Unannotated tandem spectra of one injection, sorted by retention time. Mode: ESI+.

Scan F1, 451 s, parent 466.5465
163.897 58
200.061 84
239.206 74
240.233 61
262.112 97
262.180 77
301.058 100
349.192 65
405.318 61
409.158 58
449.847 90
451.369 65

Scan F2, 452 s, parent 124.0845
83.063 9
124.086 100

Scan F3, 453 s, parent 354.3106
75.025 8
77.004 10
85.050 5
95.016 6
103.061 6
117.074 14
132.083 6
147.092 5
305.110 5
313.293 21
331.304 100
332.306 31
349.327 6
352.193 6

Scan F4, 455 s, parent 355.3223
99.062 11
117.072 14
131.093 8
149.100 13
231.038 9
243.174 10
285.270 9
313.287 11
331.304 100
332.302 30
333.304 17
349.322 9
353.164 8
355.320 34

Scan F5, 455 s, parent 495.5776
119.086 13
158.198 9
175.134 9
178.924 9
221.137 10
270.323 9
286.195 12
428.850 7
435.409 6
437.221 8
476.283 7
493.227 9
495.571 100

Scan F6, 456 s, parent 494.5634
137.012 7
177.164 7
203.024 6
242.929 6
244.005 6
311.174 8
323.230 7
352.269 7
383.019 6
440.866 10
446.288 7
453.317 8
492.266 6
494.564 100

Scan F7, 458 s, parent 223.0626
109.106 24
137.132 21
149.135 39
155.974 50
159.945 22
163.038 48
164.083 19
165.054 17
195.999 18
200.972 20
205.192 33
206.195 20
209.012 38
223.063 100

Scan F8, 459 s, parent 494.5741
211.084 5
220.991 7
243.293 6
270.320 8
297.157 11
307.135 6
326.882 10
346.787 6
395.071 8
431.934 7
436.291 9
492.222 7
494.573 100

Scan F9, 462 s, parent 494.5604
158.091 5
231.118 5
252.911 7
283.259 5
307.114 7
331.810 5
446.145 4
452.154 7
455.002 4
491.408 5
492.544 6
494.561 100

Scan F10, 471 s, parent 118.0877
117.777 9
118.071 17
118.086 100
118.274 6

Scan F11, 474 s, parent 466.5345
109.100 11
210.992 10
255.874 15
265.022 5
302.847 13
316.971 7
365.710 8
384.233 9
403.180 7
407.194 6
462.145 6
466.539 100

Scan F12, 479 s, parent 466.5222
223.068 79
229.006 51
267.143 64
283.171 79
299.104 70
300.789 100
322.817 85
330.297 94
384.732 82

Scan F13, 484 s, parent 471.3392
141.951 10
148.124 13
239.123 8
275.117 12
278.210 15
284.805 11
291.225 7
353.206 8
397.427 7
451.436 10
467.963 6
468.562 10
469.390 17
471.333 100

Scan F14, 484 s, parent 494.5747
167.037 71
181.795 100
228.060 77
242.280 57
270.315 77
284.805 69
366.442 63
375.257 89
384.759 86
417.259 49
437.209 60
492.847 57
493.056 46

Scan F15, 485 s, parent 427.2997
100.084 8
110.103 9
253.176 7
359.034 10
373.360 9
383.303 7
384.735 7
425.363 10
427.304 100

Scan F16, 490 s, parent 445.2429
149.134 7
159.079 5
162.909 7
166.069 5
192.907 5
311.938 7
359.023 5
380.762 7
399.237 6
429.336 7
442.382 5
443.301 22
443.338 29
445.238 100

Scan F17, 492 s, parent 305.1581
117.932 10
133.103 11
149.132 8
180.102 9
305.158 100

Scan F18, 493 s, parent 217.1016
115.075 8
150.139 15
151.939 5
217.104 100

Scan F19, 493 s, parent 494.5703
113.128 3
155.085 4
157.122 4
237.218 5
240.272 3
284.810 3
339.294 4
476.121 4
491.328 4
491.816 3
492.249 3
492.304 3
492.544 5
494.567 100

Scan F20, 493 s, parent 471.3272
141.072 11
143.983 7
162.909 9
194.994 10
205.201 10
214.987 6
251.041 11
260.837 6
428.052 8
429.361 7
468.351 6
469.349 13
469.554 7
471.331 100

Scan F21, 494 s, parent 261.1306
107.083 6
220.163 5
220.860 4
231.038 9
245.145 4
249.924 4
261.131 100

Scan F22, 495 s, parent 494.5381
95.088 81
103.039 57
121.015 73
135.118 73
177.093 70
203.131 73
242.287 73
247.176 100
386.806 84
391.302 46
434.737 62
479.352 59
492.521 59
492.555 89

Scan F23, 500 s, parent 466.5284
85.105 74
127.099 97
133.087 97
134.089 63
162.904 66
201.195 57
205.106 57
224.060 63
227.196 57
310.315 100
407.237 74
407.320 74
419.882 77
421.348 89

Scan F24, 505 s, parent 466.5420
89.062 100
229.125 52
242.276 69
284.057 45
299.126 69
372.091 88
406.325 50
421.447 64
422.876 69
423.323 48
451.359 55
452.360 55
462.689 71

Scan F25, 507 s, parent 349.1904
249.150 79
251.210 100
302.218 46
347.305 49

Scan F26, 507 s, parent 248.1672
107.968 8
124.087 100
125.087 12
148.087 18
165.117 9

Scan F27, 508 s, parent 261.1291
147.070 10
192.102 4
217.161 4
221.153 5
230.134 4
231.031 6
248.105 6
259.177 4
261.129 100

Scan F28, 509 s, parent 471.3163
105.076 100
147.114 48
184.886 58
193.061 70
196.986 67
266.908 73
419.236 70
419.324 64
468.532 97
468.848 52
469.330 64

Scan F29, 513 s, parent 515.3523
90.974 8
91.019 13
181.948 9
190.901 17
263.175 11
285.178 8
293.073 10
308.842 13
427.742 10
436.770 8
438.451 10
444.780 12
467.422 13
515.356 100

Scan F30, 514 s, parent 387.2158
151.015 25
163.151 35
177.166 42
283.151 25
332.864 40
338.346 28
339.350 58
341.201 34
342.199 27
371.226 31
378.155 38
385.224 20
385.259 100
385.293 96

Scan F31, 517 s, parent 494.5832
85.101 77
113.134 55
143.073 74
238.829 57
242.278 66
243.283 74
283.172 60
329.064 66
361.089 53
413.209 70
437.215 53
441.332 53
453.338 100
491.418 55

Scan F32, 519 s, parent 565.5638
123.115 14
137.131 15
175.129 25
203.054 12
233.181 13
282.281 71
285.819 12
310.311 88
311.314 18
327.339 12
520.472 14
562.325 14
563.371 18
565.572 100

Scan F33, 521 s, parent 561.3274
153.097 7
171.132 6
178.168 7
264.265 7
281.296 9
282.278 31
325.220 7
514.381 7
529.065 6
558.564 9
559.384 51
559.518 11
559.713 9
561.329 100

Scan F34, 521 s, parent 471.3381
89.062 4
177.992 5
195.105 5
231.137 5
251.042 4
271.096 6
277.214 6
280.813 7
311.166 4
393.207 8
433.321 5
468.544 7
469.343 8
471.333 100

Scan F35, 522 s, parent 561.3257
90.975 24
190.895 9
282.281 30
310.317 9
337.231 10
357.152 11
446.714 8
473.274 13
488.013 8
516.317 8
558.449 9
559.381 100
559.528 42
561.328 91

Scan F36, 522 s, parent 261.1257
148.100 100
175.066 57
213.901 69
231.900 45
241.877 67
246.053 76
249.907 79

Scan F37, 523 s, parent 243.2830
85.101 100
184.893 12
202.865 15
203.181 23

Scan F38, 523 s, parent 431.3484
127.076 15
151.074 16
165.054 16
167.069 22
169.112 13
181.089 9
219.126 12
259.174 10
262.100 10
263.129 12
429.280 40
429.319 14
429.371 11
431.353 100

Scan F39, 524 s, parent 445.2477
80.949 17
110.035 11
118.075 16
197.136 12
204.093 18
240.095 11
283.164 16
343.163 20
345.141 12
353.130 17
399.242 18
442.287 10
443.303 61
443.332 100

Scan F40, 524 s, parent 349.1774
149.022 55
172.086 66
227.197 73
263.130 59
265.102 50
331.293 50
332.819 66
347.131 100

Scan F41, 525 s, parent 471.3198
105.074 95
151.075 64
162.904 100
176.117 67
221.958 62
227.046 62
278.852 46
305.128 54
357.167 62
426.406 77
427.309 49
429.283 56
469.233 82
469.334 77

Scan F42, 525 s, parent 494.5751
99.080 48
107.963 48
152.999 70
251.051 48
254.100 71
258.280 51
270.283 46
297.070 63
326.707 59
360.207 49
415.246 48
453.337 100
461.778 51
464.724 56

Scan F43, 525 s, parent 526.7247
101.059 10
147.094 13
162.045 8
188.909 16
190.902 100
191.029 10
191.903 26
208.909 42
509.401 18
513.298 9
523.389 8
523.604 25
524.595 9
524.847 17

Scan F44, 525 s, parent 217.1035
184.863 6
202.125 11
217.103 100

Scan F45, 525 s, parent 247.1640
80.951 10
124.087 100
125.090 20
148.090 14
204.123 8

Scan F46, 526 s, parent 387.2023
222.112 5
283.141 10
311.227 3
327.270 5
339.334 3
341.149 7
341.193 15
343.789 4
385.229 8
385.257 21
385.293 7
387.200 100

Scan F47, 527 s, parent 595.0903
81.032 11
99.084 20
108.083 12
117.091 27
137.105 13
175.132 33
195.816 18
204.157 12
233.172 30
244.167 13
310.314 100
311.311 13
355.066 11
482.246 10

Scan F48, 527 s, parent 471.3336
141.128 5
149.131 6
190.905 5
313.984 5
353.189 3
412.131 3
437.300 3
469.158 4
469.203 3
469.321 3
469.443 3
471.330 100

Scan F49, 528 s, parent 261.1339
148.072 4
161.095 6
184.890 5
206.112 10
231.033 11
236.885 10
251.918 7
261.130 100

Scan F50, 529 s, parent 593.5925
99.080 17
117.090 43
175.131 37
186.125 11
190.901 21
265.151 12
299.054 15
309.328 17
310.313 100
311.315 18
327.337 22
481.234 10
590.369 18
593.591 26

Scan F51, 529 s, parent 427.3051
91.063 9
94.126 4
149.098 10
207.103 8
233.050 6
333.088 10
370.727 5
372.831 10
374.002 12
384.752 5
425.283 5
427.306 100

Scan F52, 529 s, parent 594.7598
80.953 10
117.092 32
157.105 10
175.133 26
186.122 34
215.144 15
233.174 20
244.163 16
246.836 11
284.808 12
310.310 100
311.314 37
327.337 31
436.749 11

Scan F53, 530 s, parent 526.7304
125.059 13
173.128 10
177.114 11
188.907 9
190.903 100
208.915 16
235.114 12
239.236 9
266.264 9
485.331 10
523.322 13
523.551 9
523.608 33
524.609 11

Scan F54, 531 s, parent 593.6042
117.091 33
175.136 28
195.152 27
272.212 13
273.188 28
293.240 15
309.327 45
310.308 100
311.312 48
327.335 40
328.344 30
429.283 13
553.002 16
591.377 14

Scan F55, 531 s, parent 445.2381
80.949 5
89.058 5
90.977 6
107.972 12
156.139 6
176.987 7
278.191 10
342.203 6
371.222 6
399.240 5
404.953 10
443.291 19
443.325 31
445.243 100

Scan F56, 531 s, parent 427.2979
112.035 8
117.056 6
147.069 10
176.139 5
226.265 8
297.282 7
320.858 8
371.175 7
402.290 5
408.309 6
423.335 4
425.108 6
425.283 5
427.296 100

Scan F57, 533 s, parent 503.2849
117.091 6
167.929 11
175.130 8
191.888 7
201.170 6
286.959 6
291.231 8
337.129 7
362.056 6
457.276 28
458.257 7
487.063 8
501.360 7
503.290 100

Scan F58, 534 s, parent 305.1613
138.908 7
153.003 7
303.102 13
303.149 19
305.157 100

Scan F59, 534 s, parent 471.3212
80.948 83
185.117 63
197.124 66
241.113 83
251.044 66
374.721 74
384.225 49
413.300 71
450.952 83
451.368 86
460.263 100
468.329 66
468.548 60
469.334 57

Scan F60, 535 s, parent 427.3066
171.137 8
179.145 5
190.089 6
190.974 5
191.108 5
291.189 4
380.305 3
385.178 5
385.744 5
411.168 4
425.278 5
425.455 4
427.304 100

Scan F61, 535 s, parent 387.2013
80.947 5
89.061 9
95.081 6
107.067 4
184.885 5
276.107 4
283.065 7
327.261 6
344.334 6
368.306 5
371.222 4
385.256 47
385.292 20
387.199 100

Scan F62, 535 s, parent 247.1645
124.087 100
125.086 10
148.087 5
149.011 5
163.148 4
165.115 12
177.154 3
189.086 4
190.117 4
193.084 3
206.133 4
245.089 3
247.163 13

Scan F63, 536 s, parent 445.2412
107.967 9
149.031 7
205.204 6
283.146 5
315.095 7
341.201 4
360.034 6
371.218 5
399.233 5
400.252 6
443.297 29
443.336 29
443.388 5
445.241 100

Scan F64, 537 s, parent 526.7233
134.103 9
177.109 9
188.903 9
190.901 100
191.899 13
208.912 9
358.812 8
447.252 9
465.085 9
465.239 9
523.613 44
524.283 9
524.606 24
524.681 13

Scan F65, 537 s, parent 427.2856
82.943 48
86.931 54
90.976 100
121.102 48
145.134 48
182.082 48
183.065 48
190.898 46
203.125 50
424.469 52
425.143 48
425.208 57
425.278 54
425.345 79

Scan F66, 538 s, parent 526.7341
80.951 6
101.058 5
133.087 5
188.908 8
190.900 100
191.903 20
192.904 6
208.911 16
209.903 5
271.001 6
523.603 22
524.332 14
524.590 6
524.829 8

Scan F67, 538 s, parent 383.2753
81.071 9
149.125 12
190.898 9
194.158 6
214.122 6
233.230 9
235.973 6
305.125 6
315.832 7
337.219 9
338.341 13
364.313 11
381.217 13
383.276 100

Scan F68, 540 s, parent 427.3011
90.976 5
133.083 5
183.131 5
195.135 4
199.052 4
233.937 5
243.291 4
268.264 4
338.310 4
367.107 4
388.765 4
407.146 4
425.368 4
427.304 100

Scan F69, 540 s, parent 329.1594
124.084 7
154.122 8
158.954 5
162.907 6
165.116 8
190.097 6
222.906 4
283.158 12
300.829 8
327.215 4
329.157 100

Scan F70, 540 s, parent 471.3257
277.199 3
301.002 3
308.058 3
316.138 3
329.167 4
343.772 3
355.184 3
405.301 4
423.331 3
427.729 4
429.246 4
468.542 7
469.344 4
471.330 100

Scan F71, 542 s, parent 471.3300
80.936 6
100.123 4
142.939 7
156.062 6
226.061 5
301.000 6
402.745 4
409.187 4
451.261 4
464.433 5
468.238 5
468.566 8
469.242 9
471.330 100

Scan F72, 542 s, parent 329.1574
77.006 6
117.958 6
135.115 10
147.117 10
158.971 8
262.833 9
284.153 5
286.178 8
288.965 6
311.094 19
311.168 9
327.211 9
327.387 6
329.157 100

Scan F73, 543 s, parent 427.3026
190.904 8
219.127 8
271.155 6
308.958 6
334.149 9
336.343 5
351.219 6
354.352 6
355.318 7
365.235 7
408.193 5
425.137 5
425.267 8
427.302 100

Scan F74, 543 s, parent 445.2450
107.968 13
123.080 5
139.071 5
187.079 7
222.983 5
242.855 5
366.734 9
389.259 5
399.238 7
440.926 5
443.217 5
443.263 12
443.331 31
445.243 100

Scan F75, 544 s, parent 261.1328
90.974 5
161.095 7
164.108 4
202.139 3
203.879 4
233.908 3
237.883 4
261.130 100

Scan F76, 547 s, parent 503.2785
143.070 5
175.136 5
238.189 5
251.174 5
305.158 4
399.243 5
412.910 4
455.981 4
457.282 22
459.019 6
485.923 5
501.338 9
501.434 6
503.281 100

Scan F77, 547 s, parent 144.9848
121.966 100
122.965 5
128.033 7
131.961 22
144.982 18

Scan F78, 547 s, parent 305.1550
110.085 7
237.004 5
270.938 4
302.829 6
303.139 5
305.157 100

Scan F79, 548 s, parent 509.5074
198.019 11
225.226 11
253.260 21
254.249 34
255.253 24
271.274 17
281.289 23
282.283 100
299.300 26
311.163 16
327.173 16
465.378 17
506.342 15
507.335 11

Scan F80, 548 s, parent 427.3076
82.947 5
90.978 6
117.093 5
125.068 6
187.099 6
191.904 4
192.036 7
222.236 8
240.160 11
253.199 4
360.832 5
403.963 4
425.286 5
427.302 100

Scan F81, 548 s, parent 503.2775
165.922 5
188.954 5
213.109 7
268.244 7
295.197 5
337.226 12
341.193 6
457.276 25
461.192 5
463.940 6
500.053 6
500.305 9
501.341 7
503.284 100

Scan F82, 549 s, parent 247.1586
80.949 2
83.058 3
124.036 4
124.086 100
148.087 10
160.095 2
162.905 3
165.109 3
189.114 7
206.140 7
230.149 3
247.162 18

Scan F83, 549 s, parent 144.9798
121.948 13
121.967 100
122.964 6
123.965 5
131.964 6
144.984 27

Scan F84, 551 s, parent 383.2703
85.065 69
86.060 56
95.073 76
115.105 58
121.101 80
125.099 60
130.047 69
142.124 64
169.046 67
176.030 60
179.143 60
216.923 58
338.352 100
381.186 56

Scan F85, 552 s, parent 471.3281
85.100 5
106.964 8
140.070 4
268.827 5
288.012 4
405.974 6
451.316 5
452.365 5
452.395 4
468.319 4
468.355 5
469.219 5
469.307 8
471.328 100

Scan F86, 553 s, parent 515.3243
147.101 43
168.918 100
180.876 71
183.952 41
184.886 53
350.190 71
363.791 57
387.017 43
465.986 41
468.823 65
469.319 45
471.278 43
475.011 43
513.007 51

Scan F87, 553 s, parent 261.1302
149.084 3
153.005 5
162.101 5
174.066 2
175.108 3
191.866 3
226.895 3
228.107 2
233.077 3
243.137 4
259.119 4
261.131 100

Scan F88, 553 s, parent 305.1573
241.856 5
262.823 3
298.934 5
303.083 4
303.146 12
305.158 100

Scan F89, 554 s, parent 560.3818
83.038 38
133.042 36
158.968 29
190.900 34
227.097 35
282.297 29
289.199 27
298.064 29
345.044 31
374.095 31
391.022 41
432.331 42
537.363 30
560.380 100

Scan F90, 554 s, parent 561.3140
90.978 9
162.910 8
176.980 10
214.140 10
219.174 10
298.251 9
310.309 13
327.339 8
448.241 10
515.323 19
516.316 8
559.185 12
559.381 100
559.518 78

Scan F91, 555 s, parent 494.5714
148.978 3
157.090 3
158.961 5
199.171 4
201.002 3
233.227 3
242.284 2
281.123 2
282.812 3
330.990 3
435.284 3
448.236 3
489.804 5
494.569 100

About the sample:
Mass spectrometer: maXis
Study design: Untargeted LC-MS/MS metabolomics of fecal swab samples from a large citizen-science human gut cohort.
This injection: run type: blank
Dataset: AmericanGut3K dataset
